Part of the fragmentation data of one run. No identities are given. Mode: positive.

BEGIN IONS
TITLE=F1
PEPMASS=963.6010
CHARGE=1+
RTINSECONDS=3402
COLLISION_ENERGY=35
683.4035 100
405.1726 3
347.2822 2
521.4316 1
684.4799 1
801.5761 1
END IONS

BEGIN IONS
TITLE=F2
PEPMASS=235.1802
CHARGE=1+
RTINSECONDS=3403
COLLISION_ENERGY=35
86.0057 100
86.9927 5
END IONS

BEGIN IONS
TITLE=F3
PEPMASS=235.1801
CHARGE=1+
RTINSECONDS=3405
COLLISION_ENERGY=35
86.0583 100
87.1006 6
END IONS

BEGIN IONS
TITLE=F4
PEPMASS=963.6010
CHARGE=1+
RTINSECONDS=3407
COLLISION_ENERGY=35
683.3229 100
684.3621 30
405.1721 2
685.4311 2
521.2917 2
347.1926 2
END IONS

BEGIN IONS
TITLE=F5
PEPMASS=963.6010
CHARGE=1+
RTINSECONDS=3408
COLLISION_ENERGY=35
683.4200 100
684.3757 27
405.2040 3
347.1535 2
521.3251 2
685.4135 2
END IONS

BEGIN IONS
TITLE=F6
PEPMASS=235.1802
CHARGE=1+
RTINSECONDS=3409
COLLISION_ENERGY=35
86.0248 100
87.0981 6
END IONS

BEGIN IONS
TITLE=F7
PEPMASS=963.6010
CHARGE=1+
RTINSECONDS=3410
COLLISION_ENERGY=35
683.4470 100
684.3915 27
405.1428 2
685.4295 2
347.1686 2
521.3302 1
END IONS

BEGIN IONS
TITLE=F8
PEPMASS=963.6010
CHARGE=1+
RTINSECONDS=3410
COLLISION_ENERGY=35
683.4512 100
684.3630 27
405.2151 3
347.1593 2
521.4108 2
END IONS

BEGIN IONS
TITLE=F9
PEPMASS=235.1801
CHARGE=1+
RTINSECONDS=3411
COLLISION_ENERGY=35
86.0504 100
87.0207 4
END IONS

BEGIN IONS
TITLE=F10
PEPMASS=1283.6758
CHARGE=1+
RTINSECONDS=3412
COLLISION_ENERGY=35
1005.4390 100
671.3073 5
843.4144 2
1121.5531 2
1006.4409 2
509.2862 1
729.3340 1
681.3748 1
END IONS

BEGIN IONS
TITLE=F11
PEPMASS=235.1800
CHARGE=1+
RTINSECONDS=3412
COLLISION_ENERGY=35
85.9999 100
87.0272 5
192.9087 1
END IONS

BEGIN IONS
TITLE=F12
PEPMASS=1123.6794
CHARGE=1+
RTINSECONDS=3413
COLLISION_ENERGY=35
1065.5819 100
1105.6538 24
844.4291 11
994.5281 8
843.4781 5
1037.5833 5
845.4923 4
1095.5980 3
863.5277 3
1066.5930 2
898.5605 2
1061.6737 2
948.5754 2
END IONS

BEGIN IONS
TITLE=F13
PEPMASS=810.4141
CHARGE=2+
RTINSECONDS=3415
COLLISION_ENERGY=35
736.4625 100
679.9557 52
1164.4138 25
787.9908 18
666.0417 15
722.5528 14
1221.4843 11
1065.4377 9
1165.5684 7
801.6931 6
994.3752 5
727.6389 5
792.7698 4
793.5519 4
1222.4998 3
308.2244 3
1066.4958 2
555.2374 2
439.0316 2
780.3892 2
1358.5199 2
538.4013 2
END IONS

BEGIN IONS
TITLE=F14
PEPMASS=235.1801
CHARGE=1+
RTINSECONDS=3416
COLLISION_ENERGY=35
86.0267 100
87.0504 5
END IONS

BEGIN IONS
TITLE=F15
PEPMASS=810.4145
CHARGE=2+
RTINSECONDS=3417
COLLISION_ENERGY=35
736.4731 100
679.9310 58
1164.4733 26
787.9958 16
722.4988 15
665.8238 13
1221.4967 12
1065.3835 9
801.7871 8
793.0681 7
1165.4910 5
994.4482 5
727.9909 4
1222.5474 3
666.4933 3
1066.4771 2
308.2081 2
727.3389 2
439.2982 2
671.6426 2
681.2763 2
456.1967 2
END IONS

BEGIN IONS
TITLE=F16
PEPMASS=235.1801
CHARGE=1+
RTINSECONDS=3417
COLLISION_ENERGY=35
86.0228 100
87.0995 6
END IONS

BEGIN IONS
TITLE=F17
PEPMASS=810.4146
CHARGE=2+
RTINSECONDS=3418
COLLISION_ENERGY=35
736.4710 100
679.7991 45
1164.4929 23
787.7869 15
722.5316 13
680.4198 13
665.8536 12
1221.6058 11
1065.4351 10
801.6548 8
1165.5834 7
793.5588 5
994.3735 5
788.4236 4
792.8901 4
728.1351 3
666.4611 3
1222.5150 3
308.1875 3
727.3495 3
456.2778 2
439.2557 2
END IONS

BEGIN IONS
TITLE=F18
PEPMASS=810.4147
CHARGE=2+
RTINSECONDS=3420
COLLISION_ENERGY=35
736.2933 100
679.9180 75
736.9256 32
1164.4915 31
787.8264 20
722.4886 20
665.8572 19
1221.5396 15
1065.4126 13
793.3140 11
1165.5527 9
801.6730 7
994.3726 6
727.6331 6
1066.4796 5
666.4805 5
788.5330 4
1222.6067 4
308.2386 3
671.2858 3
681.1800 3
1358.5015 2
END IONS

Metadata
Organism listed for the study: Cucurbita maxima
Acquired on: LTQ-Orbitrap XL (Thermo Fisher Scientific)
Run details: organism: Cucurbita maxima; tissue: fruit; treatment: boiled
Study: LC-MS analysis of boiled squash
